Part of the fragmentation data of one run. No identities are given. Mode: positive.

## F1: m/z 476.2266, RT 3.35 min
#Product m/z	RelativeIntensity [%]
201.1232	100
86.0924	47
120.0780	21
294.1812	18
187.0707	16
84.0757	15
129.1014	13
156.1010	13
245.0776	12
217.0816	12
147.1099	12
227.0690	12
159.0742	11
141.1008	11
199.0679	9
181.0587	9
183.1099	9
70.0602	8
84.0398	7
202.1288	7
234.1253	7
130.0827	7
102.0512	7
141.0627	7
241.0836	7
184.0965	6
226.0804	6
229.1193	6
197.1282	6
136.0712	5
261.1208	5
391.1949	5
316.1133	5
244.0915	5
110.0664	5
88.0359	5

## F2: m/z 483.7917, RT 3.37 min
#Product m/z	RelativeIntensity [%]
456.2927	100
129.0996	94
86.0921	62
169.0967	34
175.1181	28
84.0761	25
457.2965	25
70.0602	17
141.0992	17
359.2406	15
439.2643	15
254.1505	14
271.1755	13
230.1512	13
110.0675	12
483.7913	11
157.1337	11
116.0663	9
169.0577	8
212.1385	8
440.2742	8
136.0717	8
158.0904	8
185.1279	8
282.1814	7
156.1130	7
215.1396	7
143.1156	6
102.0506	6
74.0556	6
342.2147	6
72.0768	6
130.0971	5
458.3035	5
195.1145	5
235.1113	4

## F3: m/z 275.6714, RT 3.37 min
#Product m/z	RelativeIntensity [%]
110.0676	100
235.1190	55
166.0589	36
209.1027	31
162.1003	23
86.0917	18
181.1067	17
207.1257	14
236.1214	10
219.0893	8
70.0606	6
120.0770	6
138.0623	6
164.0784	5
136.0818	5
95.0560	4
87.0979	4

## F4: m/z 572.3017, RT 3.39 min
#Product m/z	RelativeIntensity [%]
129.0989	100
203.1020	72
231.0984	62
70.0599	54
216.1344	42
313.1895	42
442.2305	35
230.1154	30
240.1343	28
140.0684	25
86.0916	25
84.0768	22
201.1212	21
74.0551	21
84.0406	20
185.0903	20
424.2173	19
543.2751	17
173.1256	17
359.1610	16
157.0955	16
102.0495	15
258.1437	15
355.1625	13
110.0670	13
487.2521	12
139.0839	12
183.1470	12
314.1409	12
416.1988	12
136.0720	12
345.1782	11
525.2633	11
101.0658	11
168.0661	11
258.1100	11

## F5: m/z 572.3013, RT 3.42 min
#Product m/z	RelativeIntensity [%]
129.0993	100
203.1023	76
70.0605	61
231.0978	42
216.1344	36
185.0906	30
313.1876	27
230.1118	26
442.2357	24
86.0920	21
84.0761	20
240.1330	20
140.0687	18
183.1487	17
213.0881	17
84.0407	17
258.1455	16
119.0789	16
102.0505	15
359.1608	14
74.0542	13
543.2747	13
198.1226	13
424.2201	13
443.2350	12
110.0674	11
226.1146	11
286.1393	11
101.0647	11
136.0706	10
344.1806	10
460.2111	10
157.0960	10
258.1096	9
130.1019	9
212.0997	9

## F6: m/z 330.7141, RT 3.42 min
#Product m/z	RelativeIntensity [%]
285.2042	100
70.0598	99
112.0835	87
157.1075	80
174.1330	74
129.0997	70
86.0920	66
268.1767	60
120.0774	51
263.1414	43
234.1736	35
84.0777	30
110.0658	25
284.2162	22
267.1926	19
270.1864	18
209.1304	16
269.2088	15
177.1367	15
286.2084	15
223.1548	14
330.7121	14
208.1469	14
97.0712	13
115.0831	12
166.0860	12
251.1500	12
95.0582	12
248.1731	12
183.1517	11
191.1438	11
267.1097	11
161.1187	11
242.1832	11
269.1745	11
84.0400	11

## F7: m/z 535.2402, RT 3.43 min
#Product m/z	RelativeIntensity [%]
120.0777	100
235.1079	70
177.1008	46
129.0988	37
136.0732	31
70.0599	22
185.0891	21
110.0664	21
102.0512	17
240.1333	17
175.0867	15
157.0949	14
165.0547	13
130.0617	11
205.0942	11
127.0842	10
202.1239	9
130.1027	9
86.0936	9
288.0794	9
513.3155	8
155.0803	8
269.1590	8
236.1112	8
137.0785	7
183.1127	7
143.1154	7
361.1993	7
295.1669	7
442.2774	7
116.0676	7
403.2056	7
487.2121	7
84.0370	7
244.1353	7
139.0836	6

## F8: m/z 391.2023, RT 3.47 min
#Product m/z	RelativeIntensity [%]
127.0836	100
175.0889	48
104.0491	23
203.0857	17
143.1154	16
189.1211	15
136.0738	10
86.0921	9
132.0986	9
120.0779	9
320.1636	7
129.0987	6
110.0677	6
190.1245	5
181.0572	5
128.0853	4
229.1530	4
330.1477	4

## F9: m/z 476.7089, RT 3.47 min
#Product m/z	RelativeIntensity [%]
201.1223	100
170.0569	55
159.0887	53
86.0919	44
129.0998	40
229.1172	39
130.0612	26
183.1123	26
243.1322	15
84.0757	15
110.0681	14
132.0778	13
215.1383	12
118.0825	11
160.0945	11
230.1213	11
120.0763	11
202.1291	10
72.0749	10
231.0594	9
221.1014	9
156.1072	8
187.1438	8
136.0700	8
70.0614	8
84.0413	8
102.0472	7
240.1309	7
241.1339	7
260.2010	7
184.0941	7
263.1408	7
130.1001	6
186.1222	6
233.0964	6
202.0804	6

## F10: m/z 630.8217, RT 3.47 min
#Product m/z	RelativeIntensity [%]
215.1389	100
70.0591	21
216.1405	17
136.0728	17
172.0713	14
86.0915	12
129.0990	11
258.1468	11
244.0909	10
127.0476	8
169.1319	8
201.1287	8
120.0771	7
216.0951	7
357.1776	7
115.0811	6
335.1346	6
227.1080	6
235.1046	6
406.1672	6
169.0974	6
197.1285	5
72.0761	5
101.0669	5
245.0785	5
269.1297	5
185.0903	5
171.0763	5
102.0513	5
166.0809	5
213.1028	4
157.0971	4
185.0546	4
229.1176	4
87.0583	4
290.1181	4

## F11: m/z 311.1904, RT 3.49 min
#Product m/z	RelativeIntensity [%]
110.0679	100
235.1189	67
86.0922	64
166.0592	36
209.1028	29
157.1319	27
207.1244	26
162.1005	21
181.1078	17
236.1208	7
138.0638	7
306.1553	6
70.0608	6
227.1134	6
219.0887	5
158.1343	5
111.0705	5
136.0815	5
304.1771	5
120.0774	4
95.0562	4
167.0630	4

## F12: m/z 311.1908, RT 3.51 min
#Product m/z	RelativeIntensity [%]
110.0676	100
235.1188	60
86.0917	56
166.0595	31
157.1319	29
207.1242	23
162.1011	20
209.1028	20
181.1075	18
70.0602	10
129.0993	10
236.1196	8
111.0729	6
136.0819	6
138.0634	5
83.0560	4
120.0776	4
219.0870	4
227.1107	4

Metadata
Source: Homo sapiens
Acquired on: maXis
Clinical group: cystic fibrosis
Material: sputum
Method: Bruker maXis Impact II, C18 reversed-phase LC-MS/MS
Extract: ethyl acetate and methanol
Study: Longitudinal CF Sputum Samples
MassIVE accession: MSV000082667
